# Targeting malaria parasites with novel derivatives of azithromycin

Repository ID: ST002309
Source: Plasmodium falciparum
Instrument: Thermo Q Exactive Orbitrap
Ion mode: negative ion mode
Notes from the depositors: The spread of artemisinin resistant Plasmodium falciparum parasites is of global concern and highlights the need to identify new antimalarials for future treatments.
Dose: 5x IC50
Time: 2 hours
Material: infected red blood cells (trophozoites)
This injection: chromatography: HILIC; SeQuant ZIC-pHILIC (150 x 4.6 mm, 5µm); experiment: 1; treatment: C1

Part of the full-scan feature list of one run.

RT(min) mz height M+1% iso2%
23.40 292.869 3.7e4 - -
23.47 314.848 3.4e4 - -
23.48 90.971 1.9e5 - -
23.59 94.981 8.9e4 - -
23.62 90.971 2.0e5 - -
23.74 96.970 2.9e5 - -
23.86 90.971 1.9e5 - -
23.88 120.972 3.5e4 - -
23.90 90.972 1.9e5 - -
24.05 331.012 3.7e4 - -
24.07 315.047 3.7e4 - -
24.08 235.079 6.9e4 - -
24.08 301.051 4.2e4 - -
24.10 229.062 1.2e5 - -
24.10 295.034 7.3e4 - -
24.10 271.082 7.3e4 - -
24.10 178.060 3.6e4 - -
24.12 195.086 2.2e5 7 -
24.12 293.066 7.6e4 - -
24.12 335.026 4.7e4 - -
24.15 96.970 2.8e5 - -
24.15 131.083 1.2e5 - -
24.17 257.087 3.5e4 - -
24.31 100.986 2.1e5 - -
24.53 96.970 2.4e5 - -
24.60 96.970 2.5e5 - -
24.69 94.993 4.5e4 - -
24.86 96.970 2.4e5 - -
25.03 96.960 1.1e5 - -
25.27 90.971 2.3e5 - -
25.27 96.970 2.1e5 - -
25.29 226.896 3.9e4 - -
25.34 94.981 7.7e4 - -
25.48 96.960 1.1e5 - -
25.49 96.970 2.1e5 - -
25.77 94.981 7.8e4 - -
25.79 90.972 2.6e5 - -
25.86 134.961 4.6e4 - -
26.01 96.970 1.6e5 - -
26.08 148.962 7.0e4 17 -
26.10 190.919 8.5e4 - -
26.17 96.970 1.5e5 - -
26.37 232.896 5.1e4 - -
26.53 96.960 8.1e4 - -
26.54 96.970 1.4e5 - -
26.68 96.961 6.3e4 - -
26.70 90.971 2.8e5 - -
26.70 94.981 8.8e4 - -
26.70 164.940 6.2e4 - -
26.70 188.954 5.7e4 - -
26.82 256.891 1.3e5 - -
26.89 100.986 2.2e5 - -
26.89 96.970 1.3e5 - -
27.03 296.884 3.4e4 - -
27.08 252.892 4.5e4 - -
27.09 96.970 1.4e5 - -
27.09 94.981 8.1e4 - -
27.15 90.971 2.5e5 - -
27.15 280.906 4.8e4 - -
27.18 100.986 2.8e5 - -
27.20 96.970 1.2e5 - -
27.21 202.919 4.3e4 - -
27.23 180.959 6.9e4 - -
27.23 322.862 5.7e4 - -
27.23 285.878 3.6e4 - -
27.25 346.845 5.2e4 - -
27.25 388.834 3.5e4 - -
27.27 328.879 1.4e5 - -
27.27 246.930 6.3e4 20 17
27.27 255.901 5.4e4 - -
27.28 262.907 1.2e5 - -
27.28 306.898 7.4e4 - -
27.28 288.886 6.8e4 - -
27.28 394.851 6.8e4 - -
27.28 235.905 6.5e4 - -
27.28 244.905 5.6e4 - -
27.28 247.912 3.5e4 - -
27.28 434.844 3.5e4 - -
27.37 94.981 2.1e5 - -
27.37 109.041 4.0e4 - -
27.39 162.960 1.3e5 - -
27.40 184.968 2.1e5 - -
27.40 228.932 2.0e5 - -
27.40 158.944 1.1e5 - -
27.42 188.939 2.4e5 - -
27.42 140.978 1.4e5 - -
27.42 204.914 5.7e4 - -
27.42 272.922 3.8e4 - -
27.44 224.916 9.6e4 - -
27.44 294.904 5.9e4 - -
27.44 312.916 4.9e4 - -
27.44 334.897 4.8e4 - -
27.45 264.909 6.4e4 - -
27.47 206.950 1.9e5 - -
27.47 122.968 1.8e5 - -
27.49 294.180 2.4e5 11 -
27.50 236.106 6.7e4 17 -
27.50 312.011 5.1e4 - -
27.52 305.087 7.6e4 - -
27.52 171.139 7.3e4 - -
27.52 216.981 4.9e4 - -
27.52 137.036 4.8e4 - -
27.52 142.917 4.4e4 - -
27.52 118.952 4.4e4 - -
27.52 140.919 3.5e4 - -
27.53 121.030 1.3e5 - -
27.53 170.997 6.0e4 - -
27.53 98.967 3.6e4 - -
27.55 548.313 5.8e4 - -
27.55 286.014 4.8e4 - -
27.55 155.021 4.0e4 - -
27.57 225.117 6.3e4 - -
27.57 172.958 6.1e4 - -
27.57 185.155 5.0e4 - -
27.57 695.508 5.0e4 - -
27.57 129.092 4.4e4 - -
27.57 328.155 3.5e4 - -
27.58 206.047 1.4e5 - -
27.58 207.139 1.2e5 - -
27.58 308.058 8.2e4 - -
27.58 94.993 6.3e4 - -
27.58 180.952 4.4e4 - -
27.58 120.972 4.2e4 - -
27.58 460.271 4.1e4 - -
27.58 166.061 3.6e4 - -
27.60 290.030 6.0e4 - -
27.60 174.947 4.2e4 - -
27.61 225.179 1.1e5 - -
27.61 323.138 6.8e4 - -
27.61 593.270 5.4e4 - -
27.61 570.268 4.9e4 - -
27.61 491.877 4.1e4 - -
27.63 250.037 1.2e5 - -
27.63 454.297 5.1e4 - -
27.63 95.980 5.0e4 - -
27.63 171.066 4.2e4 - -
27.63 214.181 4.0e4 - -
27.64 157.123 1.6e5 - -
27.64 306.077 8.9e4 - -
27.64 307.085 8.0e4 - -
27.66 292.192 1.4e5 19 -
27.66 246.150 1.0e5 - -
27.66 569.265 1.0e5 - -
27.66 103.015 5.6e4 - -
27.68 242.082 5.4e4 - -
27.68 389.281 3.4e4 - -
27.69 496.328 1.1e5 - -
27.69 166.957 7.3e4 - -
27.69 115.077 7.1e4 - -
27.69 579.278 6.2e4 - -
27.71 134.047 6.4e4 - -
27.72 221.155 2.3e5 - -
27.72 225.191 1.3e5 - -
27.72 220.147 1.2e5 - -
27.72 453.300 1.2e5 - -
27.72 776.477 1.0e5 - -
27.72 206.155 9.6e4 - -
27.72 274.182 7.9e4 - -
27.72 888.583 6.9e4 - -
27.72 475.317 6.6e4 - -
27.74 492.871 2.9e5 - -
27.74 235.121 2.4e5 12 -
27.74 207.150 2.4e5 14 -
27.74 241.192 2.0e5 - -
27.74 618.391 1.2e5 - -
27.74 262.141 1.0e5 - -
27.75 488.877 2.0e5 - -
27.75 239.140 7.5e4 - -
27.75 223.134 7.0e4 - -
27.77 263.135 1.9e5 - -
27.77 145.124 1.8e5 - -
27.77 773.535 1.3e5 - -
27.77 571.288 1.3e5 - -
27.77 91.022 1.3e5 - -
27.77 678.561 5.3e4 - -
27.77 797.456 5.0e4 - -
27.77 703.519 4.2e4 - -
27.77 318.905 3.7e4 - -
27.77 266.090 3.7e4 - -
27.77 129.056 3.5e4 - -
27.78 155.083 1.0e5 - -
27.78 171.139 9.0e4 - -
27.78 154.087 7.8e4 - -
27.78 238.129 4.8e4 - -
27.78 236.175 3.9e4 - -
27.80 278.148 1.5e5 - -
27.80 662.417 7.2e4 - -
27.80 514.406 5.1e4 - -
27.80 226.120 4.8e4 - -
27.80 251.177 3.9e4 - -
27.82 517.336 9.0e4 - -
27.82 619.294 8.5e4 - -
27.82 209.155 5.8e4 - -
27.83 286.178 2.9e5 - -
27.83 225.124 2.6e5 - -
27.83 451.224 2.1e5 - -
27.83 207.012 1.2e5 - -
27.83 154.099 5.5e4 - -
27.83 282.252 4.6e4 - -
27.83 170.119 4.4e4 - -
27.85 536.314 2.3e5 - -
27.85 138.020 2.2e5 - -
27.85 494.869 1.6e5 - -
27.85 107.987 4.2e4 - -
27.86 142.124 2.7e5 - -
27.86 185.130 1.7e5 - -
27.86 239.068 1.2e5 - -
27.88 798.610 1.3e5 - -
27.88 557.292 1.2e5 - -
27.88 238.145 4.8e4 - -
27.89 271.167 2.3e5 - -
27.89 213.161 1.7e5 - -
27.89 123.902 1.5e5 - -
27.89 382.206 1.3e5 - -
27.89 617.464 5.7e4 - -
27.91 729.534 2.1e5 32 -
27.91 96.970 2.1e5 - -
27.91 497.335 1.7e5 - -
27.91 284.268 1.5e5 - -
27.91 770.574 1.1e5 - -
27.91 703.518 6.3e4 - -
27.91 166.958 4.1e4 - -
27.92 281.249 2.9e5 - -
27.92 212.075 2.3e5 - -
27.94 137.025 1.6e5 - -
27.94 160.077 1.2e5 - -
27.94 781.583 1.1e5 - -
27.94 227.177 8.6e4 - -
27.95 339.200 1.6e5 - -
27.95 745.513 1.2e5 - -
27.95 498.338 1.1e5 - -
27.97 763.496 2.0e5 - -
27.97 92.067 4.0e4 - -
27.98 513.832 2.0e5 - -
27.98 702.516 1.7e5 - -
27.98 738.514 1.5e5 - -
27.98 133.066 1.3e5 - -
28.00 287.162 2.6e5 - -
28.00 775.474 2.4e5 - -
28.00 114.936 2.2e5 - -
28.00 269.249 1.4e5 - -
28.01 513.250 2.4e5 - -
28.01 229.171 1.6e5 - -
28.01 134.047 1.2e5 - -
28.01 756.563 5.3e4 - -
28.03 198.059 1.8e5 - -
28.03 184.876 5.2e4 - -
28.05 454.337 2.9e5 - -
28.05 677.377 1.9e5 - -
28.06 256.236 2.0e5 - -
28.06 116.934 1.2e5 - -
28.08 227.202 2.6e5 - -
28.08 325.185 2.6e5 - -
28.08 903.666 2.4e5 49 -
28.08 112.833 1.3e5 - -
28.08 723.502 1.2e5 - -
28.08 153.038 1.2e5 - -
28.08 284.268 1.1e5 - -
28.09 713.474 3.0e5 60 -
28.09 230.155 1.9e5 - -
28.09 823.480 1.2e5 - -
28.09 267.233 6.9e4 - -
28.11 213.186 2.9e5 - -
28.11 451.225 2.3e5 - -
28.11 199.171 1.9e5 - -
28.11 451.414 1.7e5 - -
28.11 194.082 1.3e5 - -
28.11 299.201 7.2e4 - -
28.11 277.182 7.0e4 - -
28.12 253.218 2.9e5 - -
28.12 297.153 2.9e5 - -
28.12 966.668 2.3e5 22 -
28.12 533.253 1.9e5 - -
28.12 112.986 1.6e5 - -
28.14 241.217 1.9e5 - -
28.14 701.486 6.3e4 - -
28.14 703.518 5.5e4 - -
28.15 451.434 2.2e5 - -
28.15 279.233 1.4e5 - -
28.15 226.120 6.0e4 - -
28.18 482.330 1.9e5 - -
28.18 481.332 1.5e5 - -
28.18 495.324 1.0e5 - -
28.18 128.334 8.9e4 - -
28.20 225.117 1.9e5 - -
28.20 241.156 5.4e4 - -
28.20 129.092 4.6e4 - -
28.21 225.114 9.8e4 - -
28.21 473.278 4.3e4 - -
28.23 742.553 1.9e5 - -
28.23 451.450 1.4e5 - -
28.23 715.473 1.0e5 - -
28.24 783.462 2.5e5 40 -
28.26 225.205 1.4e5 - -
28.26 618.390 8.4e4 - -
28.26 721.461 7.5e4 - -
28.26 972.564 6.6e4 - -
28.28 888.585 7.1e4 - -
28.29 781.583 6.5e4 - -
28.31 557.293 1.8e5 - -
28.31 475.317 6.4e4 - -
28.31 773.534 6.0e4 - -
28.32 845.461 1.8e5 35 -
28.32 619.294 1.1e5 41 -
28.32 597.312 1.0e5 - -
28.34 641.276 6.2e4 - -
28.34 770.574 5.5e4 - -
28.34 306.077 5.3e4 - -
28.34 225.131 4.9e4 - -
28.34 782.589 4.4e4 - -
28.35 495.293 2.6e5 34 -
28.35 94.981 1.5e5 - -
28.35 451.434 7.9e4 - -
28.35 227.130 6.2e4 - -
28.35 517.336 4.9e4 - -
28.35 929.443 4.5e4 - -
28.37 235.121 4.8e4 - -
28.37 746.400 4.2e4 - -
28.37 266.090 4.0e4 - -
28.37 265.148 3.6e4 - -
28.38 805.443 1.1e5 43 -
28.38 579.276 9.4e4 45 -
28.38 118.041 7.0e4 - -
28.38 517.274 6.6e4 - -
28.38 103.015 5.9e4 - -
28.38 558.296 5.6e4 - -
28.38 663.258 5.4e4 - -
28.38 163.113 4.9e4 - -
28.38 799.614 4.5e4 - -
28.38 130.087 3.6e4 - -
28.38 532.259 3.5e4 - -
28.40 229.109 2.8e5 - -
28.40 170.028 7.3e4 - -
28.40 867.443 5.5e4 - -
28.40 951.426 4.4e4 - -
28.40 143.071 4.2e4 - -
28.40 824.484 3.9e4 - -
28.40 233.155 3.7e4 - -
28.42 120.046 9.2e4 - -
28.43 756.564 3.5e4 - -
28.45 207.125 5.3e4 - -
28.46 264.909 6.7e4 - -
28.46 242.094 4.6e4 - -
28.46 222.087 3.7e4 - -
28.48 158.944 8.5e4 - -
28.48 272.018 6.1e4 - -
28.48 256.120 4.0e4 - -
28.48 186.017 3.7e4 - -
28.48 230.113 3.7e4 - -
28.50 276.110 5.2e4 - -
28.50 193.109 3.5e4 - -
28.51 163.051 1.4e5 12 -
28.51 224.916 1.0e5 - -
28.53 250.037 1.7e5 - -
28.55 165.031 1.8e5 - -
28.56 330.880 4.0e4 - -
28.56 233.104 3.5e4 - -
28.61 206.047 1.9e5 - -
28.64 216.994 8.4e4 - -
28.66 356.001 6.2e4 - -
28.68 218.991 5.0e4 - -
28.73 290.030 1.5e5 - -
28.83 370.873 5.5e4 - -
28.84 213.067 4.0e4 - -
28.91 316.045 5.0e4 - -
28.94 150.042 5.7e4 - -
28.94 400.027 3.8e4 - -
28.96 312.011 2.0e5 - -
28.96 291.982 4.0e4 - -
28.96 206.082 3.8e4 - -
28.99 150.002 8.3e4 - -
29.01 158.061 1.3e5 - -
29.04 182.021 1.6e5 - -
29.07 137.036 9.6e4 - -
29.09 204.913 9.1e4 - -
29.14 154.037 7.8e4 - -
29.16 484.009 5.0e4 - -
29.16 96.988 3.5e4 - -
29.27 273.917 4.4e4 - -
29.27 567.992 3.5e4 - -
29.31 185.963 3.6e4 - -
29.36 589.973 5.0e4 - -
29.39 207.945 7.7e4 - -
29.41 196.019 7.6e4 - -
29.46 313.909 5.4e4 - -
29.48 149.018 6.2e4 - -
29.61 527.973 4.3e4 - -
29.71 377.983 1.5e5 - -
29.71 505.992 6.0e4 - -
29.76 461.966 3.7e4 - -
29.78 483.947 6.8e4 - -
29.81 96.988 4.4e4 - -
29.89 523.939 3.7e4 - -
29.94 379.881 5.1e4 - -
30.04 103.015 3.7e4 - -
30.31 375.869 3.7e4 - -
30.44 143.071 4.0e4 - -
30.47 601.257 4.7e4 - -
30.49 629.904 3.7e4 - -
30.56 96.988 4.7e4 - -
